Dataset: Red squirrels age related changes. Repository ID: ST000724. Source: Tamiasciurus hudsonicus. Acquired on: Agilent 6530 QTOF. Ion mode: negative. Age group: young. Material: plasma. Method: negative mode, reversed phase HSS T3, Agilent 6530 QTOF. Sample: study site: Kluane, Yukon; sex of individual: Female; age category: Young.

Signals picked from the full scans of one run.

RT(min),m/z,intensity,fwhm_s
3.57,242.940,1.2e3,4
3.59,185.043,4.3e3,5
3.59,175.013,3.5e3,5
3.60,257.099,1.7e3,5
3.61,71.051,1.7e3,5
3.63,343.127,2.1e3,4
3.63,393.103,1.3e3,6
3.63,330.952,1.2e3,10
3.64,274.043,5.2e3,8
3.64,217.022,1.8e3,4
3.65,212.003,3.4e3,7
3.65,489.109,2.5e3,8
3.65,497.140,1.6e3,8
3.65,203.010,1.2e3,8
3.65,545.329,1.5e3,4
3.66,243.052,4.1e3,7
3.66,167.033,1.8e3,8
3.66,213.037,1.5e3,5
3.66,189.076,1.2e3,7
3.66,83.051,1.1e3,5
3.67,371.123,3.0e3,6
3.67,272.073,2.6e3,9
3.67,207.078,2.5e3,4
3.67,655.225,2.3e3,5
3.67,333.108,1.7e3,8
3.67,499.064,1.6e3,7
3.67,702.146,1.5e3,7
3.67,61.989,1.3e3,11
3.67,667.177,1.3e3,6
3.68,433.145,6.5e3,6
3.68,299.071,4.0e3,8
3.68,841.305,3.7e3,6
3.68,265.035,2.4e3,7
3.68,499.135,2.2e3,7
3.68,839.311,1.6e3,6
3.68,204.213,1.3e3,6
3.68,181.027,1.1e3,7
3.69,243.051,4.3e3,8
3.69,657.220,3.3e3,6
3.69,870.260,2.5e3,6
3.69,651.203,2.2e3,6
3.69,249.088,1.9e3,6
3.69,523.143,1.4e3,6
3.69,868.264,1.3e3,6
3.70,487.112,2.4e3,8
3.70,116.052,1.7e3,8
3.70,493.119,1.5e3,8
3.70,251.082,1.2e3,7
3.70,333.040,1.9e3,10
3.70,357.067,1.3e3,9
3.71,491.115,2.0e3,8
3.72,349.100,1.6e3,10
3.72,288.059,1.3e3,6
3.72,323.018,1.2e3,3
3.73,253.063,3.4e3,5
3.73,335.037,1.2e3,10
3.74,339.058,1.8e3,11
3.75,215.034,2.2e3,17
3.75,197.023,1.4e3,10
3.77,375.181,2.5e3,8
3.77,377.177,1.2e3,4
3.78,258.044,1.7e3,13
3.81,190.928,1.6e3,72
3.88,215.031,1.6e3,3
3.89,207.930,1.2e3,70
3.91,194.081,2.3e3,7
3.94,249.038,1.6e3,9
3.94,257.080,1.5e3,6
3.94,400.163,1.2e3,4
3.95,281.100,3.6e3,6
3.95,473.192,2.5e3,4
3.95,308.136,1.3e3,5
3.95,264.110,4.0e3,4
3.98,242.943,1.3e3,24
4.03,156.067,6.2e3,6
4.08,197.022,1.5e3,14
4.09,343.021,1.3e3,8
4.10,331.104,1.6e3,7
4.10,215.033,1.4e3,26
4.10,307.043,5.1e3,9
4.10,321.074,1.9e3,6
4.14,164.930,1.6e3,23
4.15,308.077,1.2e3,6
4.16,137.024,1.5e3,6
4.16,151.040,1.4e3,8
4.18,190.054,6.1e3,6
4.18,156.066,1.7e3,5
4.31,317.116,1.7e3,6
4.31,327.145,1.5e3,6
4.33,222.077,2.2e3,6
4.33,164.929,1.6e3,16
4.34,242.944,1.2e3,21
4.35,269.069,1.9e3,7
4.38,190.051,1.5e3,6
4.39,102.956,1.6e3,23
4.40,158.082,2.7e3,8
4.46,127.040,1.2e3,9
4.48,281.100,2.5e3,8
4.48,145.043,2.2e3,6
4.50,187.014,4.4e3,10
4.50,259.011,2.3e3,6
4.50,265.031,1.2e3,10
4.58,205.839,2.5e3,89
4.58,207.836,2.3e3,89
4.65,164.929,1.8e3,26
4.71,259.130,4.7e3,6
4.71,131.070,2.5e3,5
4.75,242.996,3.2e3,13
4.75,242.943,1.3e3,17
4.75,219.123,1.5e3,8
4.78,138.056,5.2e3,6
4.78,182.045,3.9e3,6
4.78,250.030,1.5e3,3
4.85,158.081,2.0e3,5
4.87,164.835,2.6e3,10
4.87,265.031,1.8e3,8
4.87,259.816,1.2e3,15
4.89,259.013,2.2e3,6
4.90,254.929,2.1e3,7
4.90,281.101,3.9e3,8
4.90,289.897,1.7e3,7
4.90,256.932,1.4e3,3
4.90,291.894,1.3e3,7
4.91,187.014,5.0e3,11
4.91,257.819,3.6e3,15
4.91,214.030,2.0e3,7
4.91,198.045,1.2e3,8
4.92,134.061,1.2e3,5
4.93,236.009,3.1e3,6
4.93,330.096,2.5e3,6
4.94,162.839,7.3e3,11
4.94,246.038,4.1e3,6
4.94,259.017,2.0e3,7
4.94,131.061,1.9e3,9
4.94,189.012,1.7e3,10
4.95,255.822,3.7e3,17
5.00,175.061,1.7e3,8
5.07,121.029,3.5e3,5
5.08,215.033,1.2e3,19
5.17,293.114,1.7e3,4
5.22,242.944,1.2e3,18
5.26,257.072,1.7e3,5
5.32,215.032,1.3e3,11
5.35,259.108,2.5e3,5
5.36,261.103,5.6e3,5
5.36,151.039,1.4e3,6
5.39,207.050,1.2e3,37
5.45,201.075,1.3e3,4
5.46,261.903,3.2e3,6
5.46,256.966,1.5e3,7
5.46,266.995,3.5e3,6
5.46,359.036,2.8e3,4
5.46,263.902,2.3e3,7
5.46,222.015,1.7e3,11
5.46,357.891,1.6e3,6
5.46,347.113,1.4e3,5
5.47,262.910,4.5e3,6
5.47,197.002,3.8e3,4
5.47,264.906,2.3e3,7
5.47,273.013,2.0e3,7
5.47,131.072,1.3e3,6
5.49,131.070,1.3e3,4
5.57,242.943,1.2e3,9
5.59,277.108,3.2e3,5
5.60,313.086,2.2e3,5
5.61,361.098,2.0e3,9
5.62,363.145,1.8e3,6
5.63,190.927,1.3e3,56
5.64,242.944,1.2e3,10
5.66,199.059,1.8e3,3
5.66,215.032,1.2e3,17
5.76,250.025,7.7e3,6
5.76,407.123,5.6e3,4
5.76,328.043,2.4e3,5
5.76,354.904,2.2e3,4
5.76,164.835,2.1e3,7
5.76,322.024,2.0e3,6
5.77,160.841,7.7e3,7
5.77,74.025,6.0e3,5
5.77,255.822,3.0e3,13
5.77,257.819,2.9e3,16
5.77,352.908,2.0e3,4
5.77,328.040,1.9e3,6
5.77,318.012,1.3e3,6
5.77,317.940,1.3e3,4
5.77,299.078,1.3e3,7
5.79,259.816,1.2e3,10
5.80,151.040,2.0e3,5
5.80,213.984,1.6e3,5
5.85,363.109,1.2e3,6
5.87,159.066,4.6e3,5
5.88,233.007,2.1e3,8
5.90,222.978,1.3e3,7
5.91,121.029,2.3e3,7
5.91,173.039,1.2e3,3
5.92,172.040,1.6e3,5
5.94,188.092,3.2e3,6
5.96,173.081,1.2e3,6
5.96,248.962,1.2e3,16
5.97,181.050,1.3e3,8
